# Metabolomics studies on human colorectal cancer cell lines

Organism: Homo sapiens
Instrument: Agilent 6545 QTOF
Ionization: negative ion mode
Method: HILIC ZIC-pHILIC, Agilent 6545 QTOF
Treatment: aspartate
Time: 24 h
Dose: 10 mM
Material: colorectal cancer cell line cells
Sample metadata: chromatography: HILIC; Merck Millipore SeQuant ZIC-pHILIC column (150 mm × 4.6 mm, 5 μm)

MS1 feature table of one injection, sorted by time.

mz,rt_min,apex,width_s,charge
388.175,3.49,2.8e3,14,-
437.256,3.49,2.8e3,18,-
850.591,3.50,2.8e3,24,-
429.353,3.50,2.8e3,35,-
299.256,3.50,2.4e3,16,-
637.499,3.50,2.1e3,7,-
231.004,3.51,6.4e3,135,-
227.219,3.51,3.8e3,34,-
361.281,3.51,3.6e3,40,-
125.024,3.51,2.4e3,13,-
590.622,3.51,2.0e3,20,-
752.544,3.52,8.1e3,51,-
825.661,3.52,2.6e3,39,-
860.594,3.52,2.3e3,4,-
240.161,3.52,2.2e3,14,-
299.151,3.52,2.0e3,8,-
210.089,3.53,8.9e3,20,-
151.076,3.53,4.1e3,14,-
279.231,3.53,4.0e3,32,-
252.167,3.53,3.1e3,12,-
151.091,3.53,2.5e3,15,-
283.115,3.53,2.5e3,7,-
567.241,3.53,2.2e3,16,-
211.112,3.53,2.2e3,3,-
195.155,3.53,2.0e3,6,-
298.128,3.54,7.7e3,16,-
717.554,3.54,7.6e3,11,1
210.107,3.54,4.0e3,21,-
247.465,3.54,3.8e3,5,-
89.025,3.54,2.8e3,43,-
599.525,3.54,2.1e3,7,-
239.160,3.56,8.1e3,37,-
227.201,3.56,7.3e3,36,-
834.564,3.56,7.2e3,8,-
236.192,3.56,3.6e3,20,-
313.197,3.56,3.4e3,14,-
327.143,3.56,2.8e3,14,-
109.934,3.56,2.5e3,26,-
247.169,3.56,2.3e3,11,-
307.159,3.56,2.3e3,3,-
341.228,3.56,2.1e3,7,-
225.149,3.57,5.7e3,23,-
268.181,3.57,4.3e3,24,-
616.469,3.57,3.1e3,56,-
509.286,3.57,2.7e3,36,-
685.458,3.57,2.0e3,11,-
323.169,3.58,9.1e3,28,-
251.183,3.58,7.5e3,14,-
474.309,3.58,5.1e3,6,-
324.152,3.58,3.7e3,26,-
250.977,3.58,2.9e3,16,-
205.123,3.58,2.8e3,22,-
167.071,3.58,2.1e3,14,-
613.414,3.58,2.0e3,16,-
193.104,3.59,6.0e3,14,-
194.094,3.59,4.3e3,19,-
194.111,3.59,2.3e3,11,-
731.537,3.59,2.0e3,39,-
271.138,3.60,9.3e3,18,1
209.154,3.60,5.4e3,28,-
101.061,3.60,3.6e3,26,-
61.009,3.60,2.9e3,22,-
326.207,3.60,2.9e3,10,-
871.616,3.60,2.3e3,5,-
388.155,3.61,4.7e3,40,-
209.171,3.61,2.6e3,28,-
199.186,3.61,2.2e3,8,-
281.139,3.61,2.1e3,18,-
197.154,3.62,4.5e3,14,-
331.000,3.62,3.3e3,43,-
562.896,3.62,2.3e3,4,-
433.138,3.62,2.1e3,4,-
220.164,3.63,7.6e3,18,-
223.170,3.63,6.0e3,91,-
444.995,3.63,4.5e3,26,-
415.195,3.63,3.0e3,14,-
197.171,3.63,2.2e3,13,-
713.581,3.63,2.0e3,4,-
341.182,3.65,5.1e3,26,-
244.137,3.65,4.3e3,14,-
280.163,3.65,4.0e3,23,-
273.133,3.65,3.1e3,28,-
229.180,3.65,2.0e3,14,-
66.010,3.66,5.6e3,97,-
272.121,3.66,3.0e3,20,-
353.071,3.66,2.1e3,13,-
441.194,3.66,2.1e3,7,-
433.067,3.66,2.0e3,41,-
245.139,3.66,1.9e3,9,-
353.047,3.67,4.5e3,13,-
199.170,3.67,4.4e3,16,-
291.159,3.67,3.7e3,53,-
327.178,3.67,3.2e3,34,-
833.545,3.68,7.1e3,7,-
241.162,3.68,7.0e3,15,-
195.138,3.68,4.5e3,14,-
269.158,3.69,9.3e3,20,-
281.002,3.69,4.8e3,28,-
285.134,3.69,1.9e3,9,-
529.485,3.70,2.7e3,5,-
255.123,3.70,2.5e3,30,-
247.170,3.70,2.1e3,5,-
367.210,3.70,2.0e3,7,-
247.458,3.71,4.1e3,10,-
522.282,3.71,2.2e3,34,-
240.153,3.71,2.1e3,5,-
688.519,3.72,4.3e3,8,-
524.298,3.72,2.8e3,45,-
685.516,3.72,2.7e3,22,-
265.177,3.74,6.8e3,18,-
171.139,3.74,3.8e3,16,-
253.163,3.74,3.2e3,22,-
283.115,3.74,2.1e3,14,-
291.179,3.74,2.1e3,8,-
380.976,3.75,4.4e3,110,-
329.157,3.75,2.6e3,30,-
112.986,3.75,2.4e3,22,-
599.318,3.76,3.5e3,44,-
733.493,3.76,2.3e3,7,-
444.996,3.77,4.8e3,23,-
560.899,3.77,4.6e3,9,-
328.232,3.77,2.1e3,11,-
253.144,3.78,6.1e3,24,-
474.310,3.78,4.1e3,14,-
597.304,3.78,3.4e3,42,-
281.173,3.78,1.9e3,8,-
794.949,3.79,4.4e3,103,-
329.187,3.79,2.2e3,15,-
213.149,3.79,2.2e3,12,-
183.139,3.80,2.4e3,16,-
380.998,3.80,2.2e3,18,-
694.957,3.81,5.3e3,108,-
834.570,3.81,5.0e3,7,-
250.977,3.81,2.8e3,20,-
194.093,3.81,2.8e3,13,-
418.099,3.83,4.3e3,11,-
183.011,3.83,2.0e3,9,-
735.526,3.84,2.6e3,57,-
257.158,3.84,2.3e3,37,-
270.207,3.84,2.0e3,9,-
209.094,3.85,4.2e3,18,-
809.592,3.85,2.0e3,12,-
209.112,3.86,2.5e3,17,-
860.596,3.87,2.0e3,6,-
223.188,3.89,3.7e3,72,-
94.005,3.89,2.5e3,19,-
582.369,3.89,2.5e3,5,-
285.132,3.89,2.2e3,29,-
594.989,3.90,3.1e3,10,-
845.615,3.90,2.0e3,4,-
120.053,3.93,4.8e3,7,-
845.574,3.93,3.3e3,24,-
1044.932,3.93,2.0e3,120,-
295.002,3.94,2.7e3,30,-
435.087,3.94,2.3e3,9,-
314.168,3.95,7.3e3,19,-
647.645,3.95,2.6e3,8,-
480.334,3.95,2.0e3,11,-
688.523,3.96,3.7e3,14,-
644.987,3.96,3.0e3,7,-
730.539,3.96,2.5e3,30,1
473.304,3.98,6.3e3,9,-
480.309,3.99,4.0e3,40,-
268.183,3.99,2.0e3,5,-
307.165,3.99,1.9e3,5,-
494.994,4.01,4.4e3,17,-
834.567,4.01,4.0e3,5,-
419.078,4.01,2.5e3,87,-
81.046,4.01,2.3e3,8,-
262.988,4.01,2.0e3,38,-
240.141,4.01,1.9e3,5,-
845.612,4.02,2.0e3,7,-
344.999,4.03,4.4e3,89,-
143.108,4.03,3.5e3,14,-
240.156,4.03,2.8e3,11,-
557.328,4.03,2.3e3,34,-
143.122,4.03,2.0e3,19,-
584.356,4.04,3.3e3,45,-
113.060,4.04,2.6e3,24,-
238.146,4.05,2.2e3,33,-
582.341,4.07,6.4e3,39,-
556.325,4.07,5.7e3,38,-
480.333,4.07,1.9e3,7,-
243.179,4.10,4.9e3,22,-
556.351,4.10,3.1e3,22,-
376.160,4.10,2.0e3,35,-
717.556,4.11,5.3e3,14,-
462.298,4.11,4.1e3,35,1
250.980,4.11,3.1e3,10,-
744.981,4.11,2.7e3,7,-
452.302,4.11,2.1e3,28,-
560.900,4.12,5.3e3,26,-
452.277,4.12,3.6e3,30,-
583.342,4.12,2.2e3,46,-
436.307,4.12,2.2e3,4,-
554.309,4.13,2.5e3,37,-
834.613,4.14,3.6e3,5,-
221.171,4.14,3.6e3,16,-
240.158,4.14,2.5e3,4,-
842.549,4.14,2.4e3,9,-
418.099,4.15,4.2e3,3,-
746.543,4.16,6.5e3,6,-
394.998,4.16,4.5e3,20,-
436.283,4.16,4.4e3,32,-
450.262,4.16,2.3e3,36,-
478.318,4.18,4.4e3,12,-
331.001,4.18,2.6e3,7,-
329.115,4.19,2.3e3,162,-
478.293,4.22,8.8e3,40,1
494.993,4.23,4.3e3,3,-
236.123,4.23,2.9e3,10,-
562.898,4.23,2.6e3,9,-
787.531,4.24,2.3e3,7,-
339.223,4.25,2.9e3,18,-
295.002,4.27,3.2e3,25,-
360.173,4.27,3.0e3,15,-
225.112,4.27,2.0e3,13,-
257.139,4.28,4.4e3,54,-
138.019,4.28,2.8e3,91,-
727.574,4.28,2.0e3,5,-
594.962,4.31,6.7e3,98,-
347.170,4.31,2.9e3,14,-
121.031,4.31,2.0e3,11,-
343.168,4.32,7.3e3,3,-
120.053,4.32,6.2e3,20,-
644.959,4.32,6.0e3,103,-
291.162,4.32,2.1e3,4,-
373.104,4.32,2.0e3,39,-
844.602,4.33,2.3e3,9,-
167.107,4.34,7.4e3,34,-
239.158,4.34,6.4e3,49,-
228.160,4.34,6.2e3,13,-
228.178,4.34,3.1e3,12,-
131.034,4.34,3.0e3,15,-
87.008,4.34,2.8e3,28,-
196.127,4.36,3.3e3,14,-
281.002,4.37,4.4e3,43,-
300.179,4.37,3.8e3,9,-
111.045,4.37,2.6e3,16,-
183.139,4.37,2.1e3,16,-
279.178,4.38,7.7e3,13,-
603.985,4.38,2.6e3,7,-
168.079,4.38,2.5e3,11,-
291.158,4.38,2.1e3,9,-
167.123,4.39,4.9e3,19,-
894.942,4.39,3.5e3,113,-
594.989,4.39,3.4e3,5,-
94.005,4.39,2.5e3,45,-
252.034,4.39,2.3e3,18,-
196.110,4.40,7.5e3,11,-
178.100,4.40,4.2e3,10,-
301.122,4.40,2.7e3,12,-
331.001,4.40,2.6e3,30,-
183.029,4.40,2.0e3,9,-
380.998,4.40,2.0e3,24,-
99.045,4.41,2.6e3,60,-
253.179,4.41,2.1e3,9,-
151.076,4.42,2.4e3,18,-
746.545,4.48,4.6e3,12,-
494.994,4.48,4.3e3,5,-
315.178,4.48,2.8e3,18,-
435.105,4.48,2.6e3,6,-
153.092,4.48,2.4e3,26,-
418.098,4.49,5.1e3,16,-
181.063,4.49,3.7e3,7,-
255.086,4.49,3.6e3,12,-
175.097,4.49,2.6e3,14,-
112.985,4.49,2.0e3,14,-
199.061,4.50,4.0e3,10,-
155.086,4.50,4.0e3,9,-
295.003,4.50,2.6e3,32,-
115.090,4.50,2.4e3,5,-
480.969,4.50,2.2e3,141,-
373.104,4.50,2.1e3,16,-
115.076,4.51,4.9e3,5,-
1030.351,4.51,4.2e3,8,1
197.082,4.51,3.4e3,9,-
129.070,4.51,3.2e3,7,-
834.592,4.51,2.3e3,6,-
345.178,4.51,2.2e3,4,-
214.162,4.52,9.1e3,5,1
155.071,4.52,8.3e3,9,-
236.098,4.52,7.5e3,3,-
129.055,4.52,6.3e3,7,-
345.154,4.52,4.3e3,5,-
526.348,4.52,3.3e3,5,1
514.670,4.52,2.8e3,7,-
199.096,4.52,2.6e3,7,-
385.207,4.52,2.5e3,3,-
262.144,4.52,2.2e3,58,-
359.197,4.52,2.2e3,5,-
227.092,4.52,2.2e3,7,-
301.163,4.52,2.0e3,5,-
265.178,4.54,5.6e3,5,-
202.126,4.54,5.1e3,4,1
213.076,4.54,2.9e3,15,-
300.119,4.54,2.8e3,3,-
243.123,4.54,2.8e3,9,-
327.143,4.54,2.6e3,3,-
245.102,4.54,2.4e3,6,-
261.134,4.54,2.4e3,5,-
283.155,4.54,2.3e3,3,-
329.158,4.54,2.2e3,24,-
112.028,4.54,2.2e3,62,-
245.137,4.54,2.2e3,5,-
189.112,4.54,2.1e3,7,-
257.102,4.54,2.0e3,7,-
101.061,4.54,1.9e3,5,-
239.092,4.55,9.3e3,6,-
259.119,4.55,3.6e3,5,-
512.333,4.55,3.5e3,3,-
173.081,4.55,3.1e3,3,-
201.076,4.55,2.3e3,13,-
187.061,4.55,2.0e3,7,-
215.091,4.55,2.0e3,30,-
842.583,4.55,1.9e3,15,-
212.101,4.56,4.5e3,5,-
416.112,4.56,2.3e3,41,-
560.900,4.57,6.7e3,15,-
302.088,4.57,3.2e3,5,-
112.015,4.59,4.5e3,89,-
119.907,4.60,2.3e3,70,-
904.552,4.63,3.4e3,72,-
103.999,4.63,2.0e3,26,-
247.454,4.66,3.2e3,8,-
603.985,4.66,2.8e3,7,-
189.034,4.66,2.4e3,4,-
716.553,4.67,4.8e3,7,-
259.118,4.72,2.0e3,7,-
842.553,4.74,2.2e3,38,-
108.020,4.74,2.2e3,48,-
930.566,4.75,2.3e3,67,-
92.025,4.75,2.0e3,68,-
746.545,4.76,3.1e3,19,-
603.986,4.76,2.5e3,8,-
122.898,4.77,6.5e3,74,-
169.098,4.77,3.7e3,36,-
191.017,4.77,2.4e3,64,-
241.144,4.78,2.3e3,14,-
267.179,4.82,2.1e3,45,-
394.997,4.83,2.9e3,4,-
764.513,4.86,3.6e3,5,-
250.975,4.87,2.2e3,7,-
265.147,4.87,2.0e3,9,-
325.204,4.90,2.7e3,16,-
117.910,4.90,2.2e3,45,-
717.557,4.90,1.9e3,11,-
435.104,4.93,2.9e3,18,-
122.912,4.95,3.3e3,83,-
494.994,4.95,3.2e3,14,-
250.979,4.95,2.6e3,33,-
139.015,5.00,2.1e3,63,-
311.187,5.03,2.4e3,11,-
494.993,5.04,2.8e3,7,-
342.046,5.05,2.0e3,27,-
120.053,5.07,6.6e3,57,-
594.989,5.07,2.3e3,14,-
281.003,5.08,2.7e3,32,-
154.037,5.09,2.6e3,37,-
603.986,5.09,2.2e3,5,-
164.999,5.11,2.1e3,12,-
331.001,5.11,1.9e3,37,-
188.035,5.12,4.2e3,73,-
214.145,5.17,2.2e3,13,-
562.898,5.18,3.1e3,7,-
295.002,5.18,2.3e3,22,-
268.010,5.20,2.8e3,53,-
188.051,5.20,2.3e3,37,-
144.045,5.21,2.8e3,46,-
342.025,5.23,3.5e3,57,-
560.900,5.25,6.3e3,17,-
742.571,5.28,2.5e3,7,-
247.454,5.29,3.3e3,4,-
202.108,5.30,2.6e3,7,-
494.995,5.36,3.2e3,7,-
250.976,5.36,2.6e3,8,-
416.112,5.39,3.5e3,19,-
444.994,5.39,3.0e3,5,-
122.982,5.40,2.2e3,57,-
191.017,5.40,2.0e3,47,-
418.099,5.43,4.4e3,14,-
341.185,5.46,2.9e3,8,-
562.900,5.47,2.7e3,4,-
444.995,5.49,2.9e3,5,-
436.110,5.51,2.2e3,9,-
159.081,5.52,3.8e3,45,-
544.992,5.52,2.9e3,7,-
603.987,5.53,2.7e3,15,-
250.975,5.53,2.3e3,11,-
172.958,5.54,3.1e3,41,-
115.090,5.54,3.1e3,49,-
188.939,5.54,2.8e3,57,-
190.053,5.55,7.4e3,37,-
115.076,5.57,6.1e3,49,-
166.070,5.57,2.6e3,108,-
190.070,5.58,3.7e3,45,-
92.025,5.58,2.0e3,20,-
326.030,5.64,2.9e3,117,-
416.112,5.65,4.4e3,12,-
208.024,5.67,2.0e3,26,-
